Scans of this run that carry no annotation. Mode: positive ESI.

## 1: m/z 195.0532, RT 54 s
strong (>30%): 149.058 121.064 103.054 93.069 91.054 77.038
medium (5-30%): 122.067 105.043 81.068 79.053

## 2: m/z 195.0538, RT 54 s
strong (>30%): 121.064 103.055 93.070 91.056 77.038
medium (5-30%): 149.059 119.044 105.069 81.070 79.052

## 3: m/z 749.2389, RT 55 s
strong (>30%): 213.076 195.066
medium (5-30%): 339.108 214.082 196.068 177.056 167.068 163.056 149.059
weak (<5%): 375.127

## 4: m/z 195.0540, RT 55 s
strong (>30%): 121.064 93.069 91.054 77.039
medium (5-30%): 149.061 122.072 105.069 103.054 81.070 79.052

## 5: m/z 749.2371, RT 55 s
strong (>30%): 213.075 195.066
medium (5-30%): 375.141 214.078 196.069 177.056 167.072 149.063
weak (<5%): 339.104 163.063

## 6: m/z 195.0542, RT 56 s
strong (>30%): 121.064 93.071 91.055 77.039
medium (5-30%): 149.059 122.069 105.046 103.053 79.051 78.043

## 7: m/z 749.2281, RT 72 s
strong (>30%): 213.077 195.067
medium (5-30%): 214.083 196.069 177.052 167.069 149.061
weak (<5%): 214.162 205.082 178.047

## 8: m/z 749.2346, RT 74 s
strong (>30%): 213.076 195.065
medium (5-30%): 357.116 214.077 196.069 177.056 167.067 163.064 149.059
weak (<5%): 375.117

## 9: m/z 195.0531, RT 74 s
strong (>30%): 121.065 93.070 91.053 77.038
medium (5-30%): 149.058 122.066 103.055 95.046 81.069 79.051

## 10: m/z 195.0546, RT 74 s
strong (>30%): 121.065 103.054 93.069 91.053 77.040
medium (5-30%): 149.060 105.067 81.070 81.033 79.054

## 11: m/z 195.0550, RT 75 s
strong (>30%): 121.065 93.070 91.055 77.040
medium (5-30%): 149.059 122.070 103.054 81.068 81.034 79.054

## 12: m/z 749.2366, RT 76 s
strong (>30%): 213.076 195.065
medium (5-30%): 357.115 214.079 196.068 177.055 167.070 149.059
weak (<5%): 375.128 339.102

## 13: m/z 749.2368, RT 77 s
strong (>30%): 213.077 195.066
medium (5-30%): 214.078 196.069 177.059 167.069 149.060
weak (<5%): 357.122 197.071 163.059

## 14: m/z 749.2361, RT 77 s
strong (>30%): 213.077 195.065
medium (5-30%): 214.081 196.072 177.058 167.071 149.062
weak (<5%): 375.133 357.118 163.061

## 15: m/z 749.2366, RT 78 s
strong (>30%): 213.076 195.066
medium (5-30%): 375.126 357.112 214.083 196.071 177.056 167.073 149.061
weak (<5%): 163.058

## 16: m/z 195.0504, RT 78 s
strong (>30%): 121.066 93.070 91.054 77.038
medium (5-30%): 149.058 131.050 122.071 103.054 81.071 81.033

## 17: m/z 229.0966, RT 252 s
strong (>30%): 161.056 133.066 111.045 105.071 81.069
medium (5-30%): 179.068 137.058 135.083 109.066 67.056

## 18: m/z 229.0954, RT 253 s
strong (>30%): 133.066 111.045 109.065 105.070 81.070
medium (5-30%): 179.073 161.061 135.081 83.050 79.053

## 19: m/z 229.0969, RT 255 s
strong (>30%): 161.059 133.064 111.045 109.064 105.071 81.071
medium (5-30%): 151.076 135.081 79.053 71.015

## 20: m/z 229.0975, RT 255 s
strong (>30%): 133.064 111.044 109.064 105.070 81.068
medium (5-30%): 179.069 161.060 153.054 135.080 79.055

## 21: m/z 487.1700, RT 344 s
strong (>30%): 177.054
medium (5-30%): 339.116 321.094 178.052 177.120 145.025
weak (<5%): 339.207 163.029 146.974 99.046

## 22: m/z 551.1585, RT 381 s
strong (>30%): 177.054
medium (5-30%): 339.100 321.100 178.058
weak (<5%): 364.130 353.239 340.105 339.169 195.065 127.039

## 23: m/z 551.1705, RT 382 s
strong (>30%): 177.055
medium (5-30%): 339.105 321.092 178.058
weak (<5%): 340.092 322.117 196.065 195.065 145.027 85.026

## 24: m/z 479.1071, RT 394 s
strong (>30%): 317.066
medium (5-30%): 318.076 264.146 177.057 163.038 142.092 131.088 85.027
weak (<5%): 317.298 109.033

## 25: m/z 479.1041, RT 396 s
strong (>30%): 317.065
medium (5-30%): 319.093 318.065 127.039 85.028
weak (<5%): 232.150 163.042 161.151 149.101 145.051

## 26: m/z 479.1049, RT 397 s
strong (>30%): 317.064
medium (5-30%): 318.070 163.033 85.028
weak (<5%): 459.121 319.072 185.102 145.051 127.038 87.046

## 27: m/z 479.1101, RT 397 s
strong (>30%): 317.065
medium (5-30%): 318.136 318.069 163.036 145.048 85.029
weak (<5%): 317.168 148.050 87.040 86.038

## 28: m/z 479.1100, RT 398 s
strong (>30%): 317.065
medium (5-30%): 318.068 163.037 145.049 127.040 85.027
weak (<5%): 280.122 97.031 85.048 69.034

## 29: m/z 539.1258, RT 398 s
strong (>30%): 377.085
medium (5-30%): 379.088 378.096 362.053 183.095 181.049 179.071 178.054 177.053 163.041

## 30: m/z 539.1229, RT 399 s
strong (>30%): 378.094 377.087
medium (5-30%): 311.144 197.080 181.047 179.066 177.055 163.062

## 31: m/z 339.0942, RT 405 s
strong (>30%): 177.054 145.025
medium (5-30%): 189.149 178.055 147.111 146.038 119.083 117.033 93.070 71.048

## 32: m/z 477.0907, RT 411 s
strong (>30%): 301.070
medium (5-30%): 354.234 302.073 250.106 177.057 163.040
weak (<5%): 106.090

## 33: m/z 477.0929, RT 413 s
strong (>30%): 301.070
medium (5-30%): 302.071 177.054 163.043
weak (<5%): 311.198

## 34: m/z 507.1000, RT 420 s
strong (>30%): 331.081
medium (5-30%): 332.091 331.209 177.060
weak (<5%): 497.499 177.112 169.116 95.087

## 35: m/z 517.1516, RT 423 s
strong (>30%): 177.055
medium (5-30%): 355.119 327.124 321.095 179.076 178.052 163.042 147.052 145.049 119.100

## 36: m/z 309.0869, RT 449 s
strong (>30%): 163.041
medium (5-30%): 164.042 145.030 135.045 117.029 107.090 89.038
weak (<5%): 182.119

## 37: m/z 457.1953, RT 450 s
strong (>30%): 191.142 137.096 133.101
medium (5-30%): 209.152 192.150 173.122 149.134 134.104 127.039 107.084

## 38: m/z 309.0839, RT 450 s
strong (>30%): 163.039
medium (5-30%): 164.042 145.030 135.043
weak (<5%): 232.139 227.065 121.095 117.029 91.055 89.036

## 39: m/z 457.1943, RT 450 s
strong (>30%): 191.143 137.097 133.099
medium (5-30%): 193.161 149.129 138.098 135.090 134.105 109.101 107.082

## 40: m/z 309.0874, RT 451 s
strong (>30%): 163.039
medium (5-30%): 164.044 145.028 136.082 135.043 83.048
weak (<5%): 137.097 133.108 117.032 93.069

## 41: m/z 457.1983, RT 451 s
strong (>30%): 191.143 137.096 133.100
medium (5-30%): 209.153 192.142 189.132 173.138 149.134 134.104 107.086

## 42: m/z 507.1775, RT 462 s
strong (>30%): 177.055
medium (5-30%): 339.109 321.160 179.064 178.058 145.072 145.038 119.078 93.070

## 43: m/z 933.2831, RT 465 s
strong (>30%): 309.096 291.088
medium (5-30%): 455.153 310.104 163.041
weak (<5%): 456.147 309.211 292.089

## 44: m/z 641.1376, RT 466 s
strong (>30%): 177.055
medium (5-30%): 339.193 339.102 330.032 321.105 304.048 303.044 178.059 163.035 145.027

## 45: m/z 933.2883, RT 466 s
strong (>30%): 309.096 291.080
medium (5-30%): 455.156 310.097
weak (<5%): 505.452 292.092 84.070

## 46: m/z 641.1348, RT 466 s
strong (>30%): 177.054
medium (5-30%): 339.095 321.096 304.060 303.046 178.058 163.039
weak (<5%): 341.106 89.038

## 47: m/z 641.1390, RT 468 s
strong (>30%): 177.054
medium (5-30%): 339.098 321.094 303.051 178.054 163.036
weak (<5%): 340.101 331.199 304.056 89.037

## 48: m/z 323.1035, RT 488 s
strong (>30%): 177.054 145.027
medium (5-30%): 178.054 163.039 149.059
weak (<5%): 147.111 146.046 117.035 95.080 83.048

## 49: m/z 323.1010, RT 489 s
strong (>30%): 177.057 145.028
medium (5-30%): 178.061 163.043 149.054 146.032 143.091 121.104 117.033 107.086

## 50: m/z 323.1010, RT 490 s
strong (>30%): 177.054 145.025
medium (5-30%): 217.182 215.183 178.057 167.123 163.040 149.060 145.100 117.032

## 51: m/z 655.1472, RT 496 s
strong (>30%): 207.064
medium (5-30%): 405.281 369.115 351.103 287.056 208.074 175.033

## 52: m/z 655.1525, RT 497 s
strong (>30%): 207.066
medium (5-30%): 369.125 351.102 288.074 287.063 208.070 175.036 119.044
weak (<5%): 317.057 193.112

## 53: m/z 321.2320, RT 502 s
strong (>30%): 177.054 121.102 109.102
medium (5-30%): 147.118 145.100 145.025 119.089 107.086 95.086 81.067

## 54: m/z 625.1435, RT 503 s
strong (>30%): 177.054
medium (5-30%): 339.104 321.093 287.054 178.056
weak (<5%): 288.048 195.072 177.135 145.030 117.038

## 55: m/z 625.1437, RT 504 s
strong (>30%): 177.054
medium (5-30%): 339.114 321.099 287.054 178.060 145.028
weak (<5%): 322.093 288.062 195.063 145.079

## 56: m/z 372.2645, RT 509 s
strong (>30%): 320.234 319.225 301.217
medium (5-30%): 302.222 255.212 245.171 207.151 133.099 121.100 85.068

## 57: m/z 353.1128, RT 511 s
strong (>30%): 207.064 175.041 107.085
medium (5-30%): 145.100 123.120 121.101 119.082 95.083 93.069 69.074

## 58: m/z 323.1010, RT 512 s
strong (>30%): 177.055
medium (5-30%): 178.058 145.027
weak (<5%): 163.040 149.061 146.030 137.061 117.033 111.043 83.049

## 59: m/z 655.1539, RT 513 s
strong (>30%): 177.054
medium (5-30%): 339.103 321.099 317.069 178.050 145.027
weak (<5%): 340.112 318.058 317.126 117.030

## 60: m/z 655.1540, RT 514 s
strong (>30%): 177.054
medium (5-30%): 339.107 317.068 178.058
weak (<5%): 340.108 322.094 321.095 318.087 179.061 145.029

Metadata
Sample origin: Eremophila freelingii
MS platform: micrOTOF-Q II
Study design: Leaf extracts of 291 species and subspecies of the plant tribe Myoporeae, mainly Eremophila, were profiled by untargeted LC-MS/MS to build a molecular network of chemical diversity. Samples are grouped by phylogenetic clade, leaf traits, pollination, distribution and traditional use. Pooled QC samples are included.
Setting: eremean
Phylogenetic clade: h11
Material: leaf extract
Dataset: Plant tribe Myoporeae: 291 species and subspecies
MassIVE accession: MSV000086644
